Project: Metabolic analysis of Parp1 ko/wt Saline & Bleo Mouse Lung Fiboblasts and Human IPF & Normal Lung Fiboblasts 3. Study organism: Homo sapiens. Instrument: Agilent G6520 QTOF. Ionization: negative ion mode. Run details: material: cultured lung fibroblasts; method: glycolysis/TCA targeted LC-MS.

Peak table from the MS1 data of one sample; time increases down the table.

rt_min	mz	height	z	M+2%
7.58	303.232	4.8e2	-	-
7.60	245.043	6.4e2	-	-
7.60	185.154	4.9e2	-	-
7.61	293.175	6.4e2	-	-
7.61	280.976	4.8e2	-	-
7.63	235.181	9.2e2	-	-
7.63	1007.992	8.7e2	-	-
7.64	305.249	5.3e2	-	-
7.64	909.057	4.7e2	-	-
7.66	187.095	5.4e2	-	-
7.68	274.052	1.1e3	-	-
7.68	305.013	8.6e2	-	-
7.68	298.999	8.6e2	-	-
7.68	211.065	5.7e2	-	-
7.68	449.100	5.6e2	-	-
7.69	150.935	7.3e2	-	-
7.71	603.960	8.1e2	-	-
7.71	194.905	7.6e2	-	-
7.71	332.916	6.0e2	-	-
7.71	388.821	5.5e2	-	-
7.71	181.000	5.1e2	-	-
7.71	136.935	5.1e2	-	-
7.71	867.995	4.6e2	-	-
7.71	265.146	4.5e2	-	-
7.73	796.021	8.2e2	-	-
7.73	999.013	7.5e2	-	-
7.73	271.083	6.5e2	-	-
7.73	227.125	5.2e2	-	-
7.73	1005.008	5.1e2	-	-
7.73	146.022	4.9e2	-	-
7.78	357.929	7.7e2	-	-
7.78	223.020	7.1e2	-	-
7.78	173.957	4.5e2	-	-
7.79	299.005	7.6e2	-	-
7.79	183.007	5.8e2	-	-
7.81	271.087	7.8e2	-	-
7.81	262.061	5.3e2	-	-
7.84	177.037	8.7e2	-	-
7.86	1031.016	9.4e2	-	-
7.86	299.001	8.5e2	-	-
7.86	225.080	7.6e2	-	-
7.86	199.171	6.7e2	-	-
7.86	92.927	5.4e2	-	-
7.88	129.092	1.0e3	-	-
7.88	171.102	6.7e2	-	-
7.88	380.984	5.7e2	-	-
7.89	357.933	7.7e2	-	-
7.89	303.228	4.7e2	-	-
7.89	1034.988	4.7e2	-	-
7.89	351.220	4.7e2	-	-
7.91	263.052	1.1e3	-	-
7.91	257.924	6.1e2	-	-
7.91	293.178	4.7e2	-	-
7.91	305.251	4.6e2	-	-
7.93	270.210	9.4e2	-	-
7.93	150.936	5.0e2	-	-
7.93	257.928	4.6e2	-	-
7.94	176.987	1.1e3	-	-
7.94	129.089	1.1e3	-	-
7.94	209.069	6.8e2	-	-
7.94	115.039	4.7e2	-	-
7.96	181.004	6.4e2	-	-
7.96	858.976	4.9e2	-	-
7.96	692.980	4.6e2	-	-
7.99	209.066	7.0e2	-	-
7.99	194.908	6.4e2	-	-
7.99	340.991	6.3e2	-	-
7.99	250.038	5.7e2	-	-
7.99	223.024	5.5e2	-	-
8.01	194.904	6.3e2	-	-
8.01	984.982	4.7e2	-	-
8.03	693.970	1.0e3	-	-
8.03	884.006	8.3e2	-	-
8.03	305.016	6.8e2	-	-
8.04	1176.240	5.6e2	-	-
8.04	230.988	5.0e2	-	-
8.04	983.281	4.5e2	-	-
8.06	199.170	7.4e2	-	-
8.06	113.021	6.9e2	-	-
8.06	138.019	5.5e2	-	-
8.06	259.924	4.9e2	-	-
8.06	185.153	4.8e2	-	-
8.08	274.050	1.0e3	-	-
8.08	345.088	6.0e2	-	-
8.08	250.037	5.9e2	-	-
8.08	138.020	4.7e2	-	-
8.09	150.933	6.4e2	-	-
8.11	177.040	7.3e2	-	-
8.11	142.018	5.5e2	-	-
8.11	195.032	5.0e2	-	-
8.11	173.958	4.7e2	-	-
8.11	280.978	4.7e2	-	-
8.13	262.062	7.2e2	-	-
8.13	347.005	7.0e2	-	-
8.13	715.979	6.1e2	-	-
8.14	174.991	9.1e2	-	-
8.14	303.233	4.8e2	-	-
8.14	257.925	4.7e2	-	-
8.16	235.182	9.1e2	-	-
8.16	245.041	6.1e2	-	-
8.16	340.996	5.5e2	-	-
8.16	130.990	5.1e2	-	-
8.16	325.014	4.5e2	-	-
8.18	136.890	7.5e2	-	-
8.18	249.971	5.6e2	-	-
8.18	250.043	5.1e2	-	-
8.18	858.978	4.9e2	-	-
8.19	897.018	8.7e2	-	-
8.19	286.105	7.7e2	-	-
8.19	1176.229	4.9e2	-	-
8.19	365.025	4.7e2	-	-
8.21	882.020	5.5e2	-	-
8.22	332.913	5.4e2	-	-
8.24	274.053	8.9e2	-	-
8.24	235.178	8.6e2	-	-
8.24	279.231	5.6e2	-	-
8.26	417.076	6.2e2	-	-
8.26	481.962	4.7e2	-	-
8.26	1036.049	4.6e2	-	-
8.26	380.988	4.5e2	-	-
8.27	250.036	7.1e2	-	-
8.27	245.038	6.9e2	-	-
8.27	171.100	6.7e2	-	-
8.27	116.074	5.9e2	-	-
8.27	1080.010	5.0e2	-	-
8.27	265.146	4.6e2	-	-
8.29	130.994	4.5e2	-	-
8.31	177.040	7.0e2	-	-
8.32	249.976	5.9e2	-	-
8.32	286.104	5.3e2	-	-
8.34	232.924	9.1e2	-	-
8.34	211.066	5.1e2	-	-
8.36	417.070	6.7e2	-	-
8.36	152.934	5.4e2	-	-
8.36	989.016	5.0e2	-	-
8.36	197.062	4.9e2	-	-
8.36	211.063	4.5e2	-	-
8.37	299.005	1.1e3	-	-
8.37	1008.007	1.0e3	-	-
8.37	129.092	9.6e2	-	-
8.37	269.247	8.5e2	-	-
8.37	282.252	5.1e2	-	-
8.39	194.906	6.3e2	-	-
8.39	757.982	5.2e2	-	-
8.41	365.029	5.9e2	-	-
8.41	280.977	5.8e2	-	-
8.41	209.065	4.9e2	-	-
8.42	347.010	7.8e2	-	-
8.42	1046.006	7.2e2	-	-
8.42	305.015	6.9e2	-	-
8.44	181.006	5.6e2	-	-
8.46	271.085	7.4e2	-	-
8.46	199.171	6.2e2	-	-
8.47	279.232	6.2e2	-	-
8.47	884.009	5.9e2	-	-
8.47	380.987	4.5e2	-	-
8.49	305.021	8.3e2	-	-
8.49	449.094	4.9e2	-	-
8.49	316.062	4.8e2	-	-
8.51	345.086	7.7e2	-	-
8.51	249.975	5.8e2	-	-
8.52	116.073	6.2e2	-	-
8.52	340.997	5.8e2	-	-
8.52	262.065	5.2e2	-	-
8.52	469.944	4.7e2	-	-
8.52	1043.045	4.5e2	-	-
8.54	174.952	6.1e2	-	-
8.56	146.024	4.8e2	-	-
8.57	311.167	5.6e2	-	-
8.59	280.151	8.8e2	-	-
8.59	183.004	6.4e2	-	-
8.61	978.968	7.8e2	-	-
8.61	423.090	5.9e2	-	-
8.62	199.168	6.8e2	-	-
8.62	151.049	5.1e2	-	-
8.62	303.229	4.8e2	-	-
8.64	1008.007	7.5e2	-	-
8.64	174.989	7.0e2	-	-
8.64	286.102	5.7e2	-	-
8.64	138.020	5.4e2	-	-
8.67	298.999	7.1e2	-	-
8.67	152.932	6.0e2	-	-
8.67	332.912	5.7e2	-	-
8.67	709.940	5.7e2	-	-
8.67	136.890	5.4e2	-	-
8.67	1080.003	4.9e2	-	-
8.67	867.002	4.5e2	-	-
8.69	293.177	6.8e2	-	-
8.69	187.100	5.5e2	-	-
8.69	262.062	4.7e2	-	-
8.71	180.998	6.1e2	-	-
8.72	312.907	8.7e2	-	-
8.72	1176.232	7.9e2	-	-
8.72	357.928	7.2e2	-	-
8.72	427.262	7.0e2	-	-
8.72	271.083	6.6e2	-	-
8.72	999.008	5.3e2	-	-
8.74	330.920	1.1e3	-	-
8.74	391.284	8.0e2	-	-
8.74	325.015	6.4e2	-	-
8.76	174.992	6.8e2	-	-
8.76	235.181	6.1e2	-	-
8.76	388.816	6.0e2	-	-
8.77	130.087	7.6e2	-	-
8.80	271.155	5.7e2	-	-
8.80	380.984	4.8e2	-	-
8.82	271.089	6.3e2	-	-
8.82	171.101	5.9e2	-	-
8.82	138.018	5.4e2	-	-
8.84	311.172	5.4e2	-	-
8.84	180.066	4.9e2	-	-
8.85	223.018	8.5e2	-	-
8.85	884.008	5.6e2	-	-
8.85	391.280	4.6e2	-	-
8.87	728.993	1.1e3	-	-
8.87	1007.997	8.8e2	-	-
8.87	305.018	8.3e2	-	-
8.87	757.977	5.6e2	-	-
8.87	225.078	5.0e2	-	-
8.87	113.020	4.5e2	-	-
8.89	603.956	6.8e2	-	-
8.89	245.044	5.5e2	-	-
8.90	199.169	7.3e2	-	-
8.90	999.021	6.3e2	-	-
8.90	941.011	6.0e2	-	-
8.90	142.019	5.5e2	-	-
8.90	1034.981	4.9e2	-	-
8.90	867.001	4.8e2	-	-
8.92	208.070	1.2e3	-	-
8.92	197.805	5.8e2	-	-
8.95	417.072	7.2e2	-	-
8.95	1005.006	4.7e2	-	-
8.97	828.985	5.2e2	-	-
9.00	357.933	6.7e2	-	-
9.00	311.167	5.7e2	-	-
9.00	250.036	5.6e2	-	-
9.00	380.985	5.4e2	-	-
9.00	194.904	5.2e2	-	-
9.00	1080.013	5.0e2	-	-
9.00	265.147	5.0e2	-	-
9.02	264.138	5.7e2	-	-
9.02	257.924	5.6e2	-	-
9.04	603.963	5.4e2	-	-
9.04	230.984	5.0e2	-	-
9.10	332.916	6.3e2	-	-
9.10	183.004	5.2e2	-	-
9.10	999.006	4.9e2	-	-
9.10	757.971	4.6e2	-	-
9.14	345.085	9.7e2	-	-
9.14	994.027	5.2e2	-	-
9.14	1043.039	4.8e2	-	-
9.15	176.987	8.9e2	-	-
9.15	312.905	6.9e2	-	-
9.15	347.009	6.5e2	-	-
9.17	121.128	4.5e2	-	-
9.19	136.892	7.1e2	-	-
9.19	999.022	5.3e2	-	-
9.19	209.931	5.0e2	-	-
9.20	174.992	7.6e2	-	-
9.20	293.177	6.0e2	-	-
9.20	223.022	5.5e2	-	-
9.24	316.061	7.0e2	-	-
9.24	1034.987	4.7e2	-	-
9.25	262.059	8.4e2	-	-
9.25	325.015	7.2e2	-	-
9.27	151.049	5.9e2	-	-
9.27	340.991	5.1e2	-	-
9.27	181.002	4.6e2	-	-
9.29	423.091	5.7e2	-	-
9.29	257.925	5.3e2	-	-
9.30	253.219	9.3e2	-	-
9.30	271.085	6.6e2	-	-
9.30	357.929	5.7e2	-	-
9.30	250.036	5.7e2	-	-
9.30	195.034	5.5e2	-	-
9.32	271.158	5.7e2	-	-
9.32	365.031	5.1e2	-	-
9.34	223.019	7.2e2	-	-
9.34	329.920	5.0e2	-	-
9.35	263.050	9.4e2	-	-
9.35	999.016	6.3e2	-	-
9.35	279.231	6.1e2	-	-
9.35	150.933	5.3e2	-	-
9.35	185.152	4.8e2	-	-
9.35	209.933	4.7e2	-	-
9.35	194.905	4.7e2	-	-
9.37	325.019	6.0e2	-	-
9.37	347.088	4.6e2	-	-
9.37	265.145	4.5e2	-	-
9.38	1176.233	7.4e2	-	-
9.38	271.153	5.2e2	-	-
9.42	177.039	7.6e2	-	-
9.42	269.245	7.2e2	-	-
9.43	209.069	6.2e2	-	-
9.43	293.177	6.1e2	-	-
9.43	211.065	5.2e2	-	-
9.43	276.932	4.9e2	-	-
9.45	603.955	4.5e2	-	-
9.47	345.091	6.4e2	-	-
9.48	152.936	6.6e2	-	-
9.48	257.928	6.4e2	-	-
9.48	194.903	6.2e2	-	-
9.48	449.092	6.1e2	-	-
9.48	245.040	6.0e2	-	-
9.48	339.032	5.1e2	-	-
9.50	312.906	8.1e2	-	-
9.50	271.087	6.7e2	-	-
9.50	187.098	4.5e2	-	-
9.52	299.002	1.1e3	-	-
9.53	423.091	4.9e2	-	-
9.55	253.217	1.0e3	-	-
9.55	311.167	5.7e2	-	-
9.57	417.072	7.2e2	-	-
9.58	235.177	1.0e3	-	-
9.58	693.969	6.7e2	-	-
9.58	257.924	6.3e2	-	-
9.58	171.101	5.7e2	-	-
9.60	276.048	5.8e2	-	-
9.60	138.018	5.5e2	-	-
9.60	277.048	4.9e2	-	-
9.62	208.070	1.1e3	-	-
9.62	994.024	5.1e2	-	-
9.63	897.017	5.6e2	-	-
9.63	271.151	5.5e2	-	-
9.63	1080.007	4.8e2	-	-
9.63	340.992	4.7e2	-	-
9.67	435.081	8.6e2	-	-
9.67	293.175	5.9e2	-	-
9.68	152.002	9.8e2	-	-
9.68	136.934	5.9e2	-	-
9.68	1045.998	5.1e2	-	-
9.68	116.071	4.8e2	-	-
9.68	999.021	4.7e2	-	-
9.70	305.021	8.8e2	-	-
9.70	183.004	5.9e2	-	-
9.72	279.230	6.9e2	-	-
9.72	271.156	5.9e2	-	-
9.73	271.083	5.6e2	-	-
9.73	194.053	5.3e2	-	-
9.73	380.990	5.2e2	-	-
9.73	387.016	5.1e2	-	-
9.73	187.093	5.1e2	-	-
9.73	329.093	4.7e2	-	-
9.75	176.987	8.7e2	-	-
9.75	311.165	4.9e2	-	-
9.75	118.968	4.8e2	-	-
9.77	177.040	8.7e2	-	-
9.77	92.927	6.3e2	-	-
9.77	388.129	5.2e2	-	-
9.77	828.981	4.7e2	-	-
9.77	603.955	4.5e2	-	-
9.78	332.915	8.2e2	-	-
9.82	417.076	6.5e2	-	-
9.82	195.035	5.1e2	-	-
9.83	969.000	5.8e2	-	-
9.85	250.039	6.6e2	-	-
9.85	199.168	6.0e2	-	-
9.85	286.913	5.1e2	-	-
9.88	345.089	8.6e2	-	-
9.88	197.809	4.5e2	-	-
9.90	305.018	8.9e2	-	-
9.92	130.086	5.7e2	-	-
9.95	136.933	4.8e2	-	-
9.97	223.019	7.8e2	-	-
9.97	195.809	5.7e2	-	-
9.97	142.021	5.7e2	-	-
9.98	174.990	9.8e2	-	-
9.98	286.909	5.6e2	-	-
9.98	197.806	5.5e2	-	-
10.00	271.160	7.2e2	-	-
10.00	225.079	5.7e2	-	-
10.01	269.248	7.3e2	-	-
10.03	181.002	4.9e2	-	-
10.05	276.934	4.6e2	-	-
10.06	330.919	9.7e2	-	-
10.06	145.060	7.2e2	-	-
10.06	796.019	5.9e2	-	-
10.06	417.070	5.2e2	-	-
10.06	151.046	4.5e2	-	-
10.08	276.049	6.4e2	-	-
10.08	257.926	4.7e2	-	-
10.15	299.000	8.4e2	-	-
10.16	235.178	8.4e2	-	-
10.16	245.042	5.0e2	-	-
10.18	1007.997	8.5e2	-	-
10.18	325.017	6.8e2	-	-
10.18	381.001	4.8e2	-	-
10.20	332.912	7.6e2	-	-
10.21	269.246	6.8e2	-	-
10.25	263.050	1.1e3	-	-
10.25	312.907	1.0e3	-	-
10.25	345.087	7.6e2	-	-
10.25	331.917	4.6e2	-	-
10.26	262.061	5.5e2	-	-
10.26	277.048	4.8e2	-	-
10.26	177.037	4.7e2	-	-
10.26	449.098	4.6e2	-	-
10.28	299.005	1.1e3	-	-
10.28	332.916	7.1e2	-	-
10.28	1080.009	6.6e2	-	-
